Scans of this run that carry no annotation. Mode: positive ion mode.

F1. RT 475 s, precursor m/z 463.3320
79.0575 <18> 91.0579 <78> 93.0745 <46> 95.0880 <33> 105.0751 <100> 107.0905 <44> 117.0721 <37> 119.0910 <29> 121.0750 <23> 121.1088 <21> 129.0761 <50> 131.0913 <37> 133.1073 <73> 141.0726 <24> 143.0898 <49> 145.1055 <99> 146.1107 <17> 155.0901 <24> 157.1079 <21> 159.1193 <71> 169.1061 <40> 171.1206 <30> 181.1080 <34> 183.1189 <61> 184.1245 <18> 185.1380 <61> 193.1084 <20> 195.1196 <32> 197.0962 <18> 197.1379 <54> 199.1509 <38> 201.1736 <27> 207.1238 <20> 209.1363 <21> 211.1531 <42> 221.1409 <37>

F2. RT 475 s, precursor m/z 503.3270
57.0396 <3> 93.0782 <2> 125.0756 <2> 133.1021 <3> 134.1080 <2> 136.0813 <2> 167.0912 <2> 175.1550 <2> 182.2270 <5> 201.1250 <2> 215.1077 <2> 252.0400 <2> 255.9705 <2> 265.1531 <2> 281.1931 <4> 300.1433 <2> 309.2759 <2> 323.2010 <2> 335.0464 <3> 344.9528 <4> 348.2074 <8> 374.8068 <4> 377.0919 <2> 379.2202 <3> 388.0884 <5> 389.2513 <2> 390.2635 <2> 396.8274 <2> 407.8025 <3> 419.0921 <2> 441.2906 <2> 442.3325 <6> 459.3359 <100> 460.3367 <32> 461.2726 <2> 461.3230 <2>

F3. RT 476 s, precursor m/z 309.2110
72.0471 <5> 91.0575 <3> 93.0730 <4> 103.0613 <6> 105.0702 <7> 109.1038 <4> 116.0517 <6> 117.0781 <8> 121.0666 <3> 130.0723 <3> 155.0858 <4> 156.0830 <3> 157.1011 <4> 166.0909 <4> 192.8720 <3> 194.8866 <3> 207.8818 <4> 209.8801 <100> 210.8631 <5> 210.8710 <17> 210.8868 <30> 211.7968 <4> 211.8811 <19> 212.0661 <3> 221.1366 <3> 221.1523 <5> 227.8904 <44> 228.9030 <4> 229.8881 <4> 238.9826 <4> 245.8993 <4> 252.1790 <4> 253.9055 <3> 268.9165 <6> 295.3470 <4> 309.2135 <5>

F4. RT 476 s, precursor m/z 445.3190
79.0579 <21> 81.0742 <23> 91.0580 <74> 93.0738 <69> 95.0909 <49> 105.0743 <100> 107.0890 <34> 115.0569 <24> 119.0908 <37> 121.1083 <19> 129.0741 <18> 130.0799 <20> 131.0909 <59> 133.1081 <36> 135.1202 <30> 143.0895 <52> 144.0947 <19> 145.1062 <72> 146.1069 <27> 147.1224 <22> 157.1086 <62> 169.1047 <39> 171.1203 <40> 173.1424 <18> 181.1100 <34> 183.1251 <36> 185.1407 <30> 196.1264 <39> 199.1510 <34> 207.1218 <21> 211.1573 <52> 219.1208 <42> 223.1592 <47> 225.1697 <53> 235.1554 <24> 261.1636 <33>

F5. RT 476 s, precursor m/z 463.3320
79.0579 <49> 91.0572 <100> 93.0737 <72> 95.0890 <30> 105.0751 <65> 107.0907 <41> 108.0794 <32> 117.0754 <33> 119.0905 <82> 121.0683 <18> 129.0742 <34> 131.0904 <53> 133.1051 <33> 134.0638 <28> 142.0818 <30> 143.0885 <74> 145.1062 <86> 147.1207 <39> 155.0919 <32> 157.1026 <61> 159.1248 <46> 169.1059 <48> 170.1165 <20> 171.1226 <29> 173.1380 <44> 180.1002 <34> 181.1084 <20> 183.1227 <45> 185.1380 <47> 195.1258 <22> 197.1380 <48> 199.1554 <27> 209.1407 <20> 235.1515 <22> 249.1712 <26> 252.9501 <20>

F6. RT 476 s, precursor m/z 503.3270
125.0062 <3> 133.1024 <4> 134.1052 <3> 135.1201 <2> 155.0856 <3> 179.0213 <4> 209.1540 <2> 220.0103 <3> 225.1535 <2> 253.9666 <3> 265.2617 <2> 321.1491 <3> 364.3072 <2> 374.7038 <10> 389.2545 <17> 389.2934 <3> 390.2507 <3> 391.2685 <2> 396.8260 <3> 402.2701 <2> 412.6865 <2> 417.8603 <2> 418.0844 <4> 423.3162 <3> 425.8148 <2> 441.3022 <2> 441.3215 <3> 442.3292 <3> 459.3326 <100> 459.4532 <2> 459.5384 <5> 460.3388 <42> 460.3988 <5> 461.3378 <12> 482.2380 <3> 486.3026 <3>

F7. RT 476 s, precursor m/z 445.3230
91.0578 <61> 93.0739 <68> 95.0883 <22> 105.0735 <63> 107.0919 <24> 115.0574 <18> 119.0908 <54> 121.1088 <19> 128.0658 <19> 131.0928 <60> 133.1074 <56> 135.1212 <21> 141.0791 <19> 143.0902 <90> 145.1070 <100> 155.0953 <21> 157.1055 <42> 159.1232 <33> 165.0776 <27> 167.0901 <18> 169.1035 <31> 171.1215 <20> 181.1053 <25> 183.1224 <51> 185.1357 <44> 193.1095 <23> 195.1249 <40> 197.1377 <22> 209.1417 <20> 211.1563 <22> 221.1318 <49> 224.1518 <17> 225.1640 <24> 235.1523 <18> 249.1731 <27> 251.1813 <19>

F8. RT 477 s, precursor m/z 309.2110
78.9866 <3> 94.0751 <5> 98.9880 <2> 105.0706 <2> 121.1101 <3> 123.0864 <2> 128.0616 <3> 129.0718 <2> 131.0893 <2> 139.9625 <2> 169.1122 <2> 181.1028 <3> 208.8961 <5> 209.8797 <100> 210.8879 <17> 211.8745 <2> 219.0751 <2> 226.9090 <2> 227.8883 <12> 228.8822 <3> 229.0073 <3> 229.9903 <3> 245.8976 <5> 247.1589 <2> 251.1939 <2> 268.9169 <2> 286.9209 <2>

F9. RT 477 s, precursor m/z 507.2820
70.0711 <2> 105.0810 <3> 115.0875 <2> 122.9836 <3> 141.9832 <2> 142.0927 <4> 160.8716 <3> 162.0332 <2> 168.9686 <2> 223.0168 <3> 224.9687 <2> 248.1588 <3> 256.9698 <2> 269.2105 <2> 270.2823 <3> 291.9716 <7> 292.9837 <7> 293.9864 <4> 302.1530 <3> 305.9899 <9> 320.9984 <3> 334.0236 <12> 334.1570 <5> 348.0396 <6> 348.2788 <3> 349.0378 <2> 354.0038 <3> 359.1964 <3> 390.0809 <29> 406.1310 <3> 408.2299 <2> 445.1307 <4> 446.1135 <6> 462.3611 <2> 468.0239 <9> 507.2832 <100>

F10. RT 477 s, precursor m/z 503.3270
82.0712 <5> 84.0465 <4> 89.0644 <4> 97.0682 <4> 97.1065 <7> 111.0820 <4> 134.1085 <4> 135.1132 <5> 148.0663 <4> 149.0997 <13> 151.0379 <4> 152.1125 <7> 153.0941 <4> 155.0871 <6> 159.0847 <5> 172.1285 <4> 191.9776 <8> 209.0174 <5> 277.0876 <4> 285.2701 <4> 291.1847 <5> 311.0406 <6> 335.3571 <4> 350.0890 <4> 361.1827 <5> 389.2639 <15> 390.2623 <9> 406.3230 <7> 419.0799 <6> 427.8014 <4> 441.3159 <4> 442.3347 <7> 459.3332 <100> 460.3311 <25> 460.3677 <4> 487.3807 <6>

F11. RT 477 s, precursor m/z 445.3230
85.0871 <22> 91.0583 <62> 93.0718 <52> 95.0883 <22> 105.0752 <83> 107.0901 <29> 117.0757 <64> 119.0888 <82> 121.1035 <27> 131.0903 <100> 133.1064 <83> 142.0807 <25> 143.0894 <58> 145.1063 <84> 147.1157 <34> 155.0891 <35> 157.1053 <35> 159.1214 <20> 163.0815 <23> 169.1086 <48> 171.1239 <19> 181.1067 <36> 183.1218 <35> 185.1375 <47> 195.1235 <21> 197.1385 <47> 199.1544 <23> 209.1402 <61> 211.1517 <25> 219.1233 <29> 221.1381 <34> 223.1517 <42> 235.1531 <19> 239.1905 <19> 263.1818 <25> 434.8100 <21>

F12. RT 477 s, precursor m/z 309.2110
83.0892 <4> 91.0609 <3> 93.0721 <4> 95.0881 <9> 105.0760 <4> 111.0874 <3> 117.0725 <3> 123.0107 <4> 127.0613 <3> 128.0604 <5> 132.0945 <4> 138.9588 <6> 142.0770 <4> 145.0732 <7> 146.0699 <4> 149.0799 <10> 167.0945 <4> 169.1061 <3> 173.1382 <4> 180.0932 <3> 191.8665 <6> 193.0958 <4> 195.1288 <4> 207.8847 <7> 209.8787 <100> 210.8876 <16> 211.8884 <8> 219.0780 <4> 227.8931 <11> 245.9087 <11> 250.1696 <4> 250.9042 <18> 252.9122 <4> 253.1182 <4> 268.9181 <4>

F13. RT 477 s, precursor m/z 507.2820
84.0510 <5> 91.0596 <2> 93.0760 <3> 109.1044 <3> 115.0906 <6> 177.1266 <1> 214.0800 <1> 220.9771 <2> 230.8709 <1> 232.9601 <1> 252.0195 <2> 252.9628 <1> 275.1390 <2> 277.9943 <3> 283.2800 <2> 291.9728 <1> 292.9794 <6> 293.9728 <4> 295.1579 <1> 305.9955 <7> 318.9982 <3> 320.0123 <1> 323.0796 <2> 334.0235 <3> 348.0315 <3> 368.0278 <1> 379.2391 <1> 388.8795 <2> 390.0859 <34> 390.7937 <3> 391.0815 <5> 470.0037 <1> 477.2796 <1> 478.2649 <2> 498.2872 <1> 507.2846 <100>

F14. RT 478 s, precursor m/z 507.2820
79.0542 <2> 85.0530 <1> 91.0525 <2> 93.0691 <1> 102.0577 <3> 105.0757 <2> 115.0924 <2> 117.0704 <1> 132.1055 <2> 164.0081 <1> 164.0700 <1> 191.9876 <1> 198.9794 <2> 212.2386 <3> 213.0965 <1> 238.9913 <1> 250.9475 <2> 252.9657 <4> 263.2457 <2> 291.9691 <4> 293.9772 <1> 293.9918 <1> 305.9936 <12> 306.0131 <3> 320.0077 <3> 322.9658 <3> 327.2028 <1> 334.0240 <2> 334.0450 <3> 348.0323 <2> 355.0864 <4> 390.0853 <17> 391.0764 <6> 407.7988 <2> 408.0876 <1> 507.2854 <100>

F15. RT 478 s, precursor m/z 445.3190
77.0421 <32> 79.0583 <23> 91.0571 <45> 93.0702 <45> 95.0885 <62> 105.0734 <88> 107.0911 <52> 109.1058 <21> 115.0583 <28> 119.0905 <73> 121.1029 <22> 129.0768 <29> 131.0877 <66> 133.1046 <62> 141.0751 <23> 143.0887 <95> 145.1062 <100> 153.0716 <25> 155.0879 <23> 157.1071 <69> 169.1078 <64> 171.1201 <38> 173.1316 <27> 180.0963 <29> 181.1096 <58> 183.1254 <61> 185.1382 <55> 193.1077 <26> 195.1197 <65> 197.1361 <58> 206.1097 <25> 209.1342 <31> 213.1629 <21> 224.1521 <31> 233.1459 <21> 263.1867 <25>

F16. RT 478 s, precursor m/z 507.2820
55.0566 <1> 70.0624 <1> 85.1074 <3> 95.0907 <3> 102.0622 <5> 105.0760 <2> 115.0905 <4> 123.1204 <1> 132.1040 <1> 161.0985 <2> 201.1236 <1> 206.9964 <1> 211.1562 <1> 246.1699 <1> 253.9652 <1> 263.1397 <2> 292.9796 <7> 293.9824 <7> 305.9950 <1> 316.9991 <3> 334.0180 <6> 335.0180 <1> 335.1286 <2> 359.2083 <2> 379.9882 <2> 390.0893 <29> 390.2355 <2> 391.0768 <1> 397.2081 <2> 409.1052 <1> 445.1253 <5> 449.2098 <2> 462.3784 <3> 491.1499 <2> 492.2605 <2> 507.2849 <100>

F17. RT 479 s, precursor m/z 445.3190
77.0443 <29> 82.0744 <25> 91.0550 <81> 91.0618 <21> 93.0734 <44> 95.0903 <40> 105.0742 <73> 107.0900 <65> 109.1036 <36> 117.0738 <66> 119.0906 <76> 121.1036 <42> 128.0627 <42> 129.0737 <46> 130.0816 <21> 131.0882 <100> 133.1057 <66> 134.1044 <28> 143.0911 <75> 145.1049 <86> 154.0847 <19> 155.0911 <36> 157.1052 <44> 169.1023 <55> 171.1184 <36> 181.1049 <34> 183.1223 <45> 185.1423 <55> 194.1139 <22> 195.1226 <45> 197.1367 <33> 199.1523 <30> 209.1338 <20> 211.1539 <38> 221.1395 <22> 233.1418 <24>

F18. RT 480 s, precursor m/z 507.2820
84.0477 <4> 86.1007 <5> 104.0548 <6> 107.0890 <5> 109.1019 <5> 111.0295 <3> 115.0910 <24> 131.0772 <3> 133.1000 <6> 151.0896 <2> 155.1215 <2> 171.0828 <2> 201.0682 <2> 215.1525 <2> 221.1120 <3> 262.9557 <2> 293.9881 <3> 294.9946 <3> 303.1478 <2> 305.9966 <3> 334.0247 <2> 345.1831 <2> 359.0486 <3> 359.1985 <5> 366.9333 <2> 390.0881 <18> 390.1857 <2> 390.3680 <4> 391.0917 <2> 405.7964 <5> 427.8047 <4> 445.1200 <5> 456.2195 <3> 456.8179 <3> 476.5558 <6> 507.2843 <100>

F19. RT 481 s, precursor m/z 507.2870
79.0583 <7> 84.0490 <13> 102.0552 <16> 111.1228 <5> 115.0910 <26> 119.0875 <4> 121.0695 <5> 131.0907 <5> 136.1208 <4> 143.1281 <5> 172.0922 <7> 187.1553 <4> 189.9865 <6> 194.0653 <8> 208.1077 <5> 227.1867 <5> 234.1203 <7> 257.1029 <5> 261.0520 <6> 292.9866 <12> 294.0040 <4> 294.9703 <6> 305.9861 <9> 320.0106 <5> 328.2176 <5> 359.1884 <4> 390.0812 <32> 391.0858 <31> 404.7980 <17> 412.1655 <4> 418.7589 <21> 445.1296 <7> 446.3830 <5> 450.0240 <4> 469.0186 <10> 507.2833 <100>

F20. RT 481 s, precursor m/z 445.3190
77.0433 <18> 91.0580 <42> 93.0736 <52> 95.0908 <27> 105.0739 <86> 107.0893 <49> 115.0579 <16> 117.0757 <21> 119.0885 <42> 128.0666 <29> 129.0716 <33> 131.0932 <17> 133.1085 <34> 135.1235 <22> 141.0754 <25> 142.0793 <17> 143.0913 <34> 145.1065 <100> 157.1064 <25> 159.1231 <20> 167.0930 <18> 169.1067 <26> 171.1221 <38> 181.1072 <30> 183.1241 <20> 185.1431 <22> 187.1522 <15> 193.1143 <16> 195.1245 <36> 197.1390 <26> 199.1609 <25> 211.1471 <20> 223.1547 <22> 237.1723 <31> 251.1813 <19> 265.2017 <18>

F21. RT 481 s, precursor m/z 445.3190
79.0595 <35> 91.0570 <98> 93.0746 <71> 95.0898 <24> 105.0741 <100> 107.0879 <46> 115.0576 <25> 117.0744 <50> 119.0900 <69> 129.0719 <18> 130.0809 <22> 131.0906 <72> 133.1023 <42> 143.0903 <51> 144.0975 <20> 145.1054 <87> 147.1188 <34> 155.0891 <37> 157.1062 <55> 159.1253 <24> 171.1210 <51> 181.1062 <35> 182.1129 <25> 183.1205 <50> 185.1404 <27> 187.1509 <22> 195.1237 <34> 196.1326 <19> 197.1375 <43> 199.1524 <33> 207.1232 <17> 209.1412 <32> 222.1458 <18> 223.1531 <55> 237.1661 <28> 279.2136 <19>

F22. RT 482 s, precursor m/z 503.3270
72.0477 <3> 79.0553 <3> 120.9720 <3> 134.1098 <4> 135.1161 <3> 136.0515 <3> 149.1102 <3> 153.9890 <3> 162.0393 <3> 182.0658 <3> 187.1561 <3> 199.0900 <3> 201.1311 <3> 225.1366 <4> 229.0394 <3> 255.1059 <4> 309.2108 <3> 361.1885 <3> 371.2610 <3> 376.3999 <8> 376.9107 <6> 377.2179 <3> 389.2581 <9> 391.2576 <5> 393.2506 <4> 402.8065 <7> 425.4292 <4> 425.8046 <6> 436.1000 <3> 441.3249 <6> 448.3234 <3> 459.3226 <4> 459.3549 <22> 460.3392 <9> 485.3198 <8> 503.3199 <100>

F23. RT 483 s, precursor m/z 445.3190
81.0744 <25> 91.0576 <67> 93.0740 <84> 95.0881 <57> 105.0732 <65> 107.0875 <22> 117.0762 <26> 119.0908 <44> 121.1089 <28> 128.0672 <21> 131.0910 <80> 133.1053 <61> 143.0908 <62> 145.1060 <100> 147.1229 <38> 153.0729 <19> 155.0919 <38> 157.1027 <36> 159.1222 <33> 163.0760 <19> 168.0992 <20> 169.1087 <33> 170.1091 <20> 171.1213 <45> 181.1064 <40> 183.1246 <73> 185.1387 <51> 195.1249 <40> 197.1372 <33> 199.1553 <27> 210.1571 <26> 211.1563 <27> 219.1257 <21> 221.1412 <38> 235.1527 <49> 237.1723 <20>

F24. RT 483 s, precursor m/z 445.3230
77.0426 <25> 91.0586 <57> 93.0744 <56> 95.0896 <51> 105.0742 <100> 107.0918 <45> 117.0712 <31> 119.0900 <48> 128.0681 <26> 129.0717 <23> 131.0900 <65> 133.1059 <57> 143.0902 <47> 145.1058 <91> 147.1212 <27> 155.0903 <26> 157.1050 <51> 159.1228 <22> 167.0928 <25> 169.1067 <36> 171.1244 <32> 173.1371 <28> 181.1070 <35> 183.1239 <40> 185.1362 <19> 194.1125 <23> 195.1205 <31> 196.1268 <33> 197.1358 <42> 207.1232 <27> 209.1368 <24> 211.1522 <18> 219.1198 <22> 221.1371 <22> 225.1714 <23> 237.1697 <26>

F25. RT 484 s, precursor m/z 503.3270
55.0574 <3> 72.0850 <3> 81.0726 <3> 86.0985 <4> 96.0885 <2> 119.0855 <10> 124.1168 <3> 131.0896 <8> 133.9268 <4> 136.0479 <4> 137.0722 <3> 157.1031 <3> 179.0863 <3> 185.1507 <3> 187.1146 <2> 215.1482 <2> 219.0771 <4> 244.0486 <3> 287.0832 <3> 329.2426 <4> 337.1836 <3> 345.2396 <3> 360.2476 <3> 361.2586 <3> 376.0866 <3> 386.1798 <3> 389.2525 <18> 396.8477 <4> 441.3233 <12> 459.3373 <23> 460.3252 <6> 485.3195 <27> 486.3148 <13> 486.3715 <4> 487.3414 <3> 503.3245 <100>

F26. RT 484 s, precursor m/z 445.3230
77.0421 <20> 79.0575 <63> 81.0741 <24> 91.0586 <63> 93.0723 <65> 95.0907 <56> 105.0741 <100> 107.0894 <48> 117.0737 <25> 119.0888 <79> 129.0760 <21> 131.0897 <90> 133.1043 <41> 135.1209 <28> 141.0752 <27> 142.0827 <39> 143.0914 <36> 145.1059 <89> 147.1205 <41> 155.0914 <33> 157.1061 <62> 159.1228 <36> 169.1055 <57> 170.1109 <27> 171.1177 <68> 173.1389 <19> 181.0998 <18> 183.1237 <44> 185.1389 <47> 195.1208 <46> 197.1384 <65> 207.1211 <27> 209.1433 <30> 223.1566 <21> 235.1536 <39> 237.1691 <24>

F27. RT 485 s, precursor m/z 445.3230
79.0572 <52> 91.0590 <85> 93.0734 <61> 95.0896 <27> 105.0739 <81> 107.0902 <36> 117.0714 <43> 119.0901 <73> 121.1047 <27> 128.0677 <27> 129.0751 <44> 131.0907 <46> 133.1057 <39> 143.0891 <64> 145.1052 <100> 147.1200 <32> 155.0900 <21> 157.1056 <35> 159.1235 <41> 169.1094 <31> 171.1218 <52> 173.1403 <39> 181.1084 <40> 183.1231 <73> 185.1400 <44> 193.1100 <25> 195.1223 <27> 197.1366 <29> 199.1571 <32> 207.1223 <22> 209.1426 <43> 211.1552 <20> 221.1380 <24> 223.1553 <31> 234.1402 <18> 235.1582 <27>

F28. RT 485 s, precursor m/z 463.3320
79.0596 <22> 91.0586 <43> 93.0737 <29> 95.0916 <38> 105.0740 <100> 107.0904 <53> 117.0760 <25> 119.0909 <29> 129.0752 <16> 130.0816 <32> 131.0898 <31> 133.1040 <17> 143.0892 <35> 145.1057 <71> 147.0814 <27> 147.1204 <40> 155.0911 <40> 157.1047 <32> 159.1259 <20> 169.1052 <38> 170.1117 <19> 171.1214 <45> 179.0884 <15> 181.1040 <28> 183.1166 <24> 184.1295 <16> 185.1407 <37> 187.1561 <22> 189.1624 <25> 197.1367 <18> 198.1481 <25> 199.1536 <18> 208.1282 <21> 211.1539 <28> 237.1690 <26> 239.1791 <48>

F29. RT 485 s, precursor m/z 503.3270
86.1051 <4> 91.0574 <4> 91.0697 <5> 102.0588 <4> 127.1114 <6> 133.1042 <4> 135.0392 <7> 136.0500 <4> 147.1212 <4> 158.1066 <5> 181.0701 <5> 181.1645 <4> 187.1097 <4> 191.0701 <13> 191.2117 <4> 195.0674 <4> 244.2787 <4> 245.0817 <4> 268.9880 <5> 292.7114 <4> 324.2268 <7> 331.1319 <11> 336.2566 <4> 389.2594 <11> 390.1330 <13> 390.2516 <4> 390.2736 <4> 441.3219 <16> 442.3220 <10> 442.3453 <11> 448.3719 <6> 459.2220 <5> 459.3465 <26> 460.3510 <5> 485.3270 <13> 503.3235 <100>

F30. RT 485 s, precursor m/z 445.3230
91.0585 <53> 92.0692 <34> 93.0753 <73> 95.0886 <56> 105.0727 <100> 107.0888 <63> 117.0711 <40> 119.0909 <61> 129.0755 <50> 131.0887 <87> 133.1088 <53> 142.0826 <37> 143.0866 <39> 145.1064 <84> 155.0903 <56> 156.0987 <30> 157.1096 <53> 159.1211 <70> 167.0892 <26> 169.1046 <60> 171.1217 <34> 172.1265 <27> 173.1384 <45> 177.1006 <29> 181.1078 <57> 183.1141 <26> 183.1366 <26> 184.1296 <28> 185.1423 <24> 195.1251 <58> 197.1381 <42> 209.1349 <29> 219.1234 <25> 221.1354 <33> 223.1572 <26> 235.1521 <27>
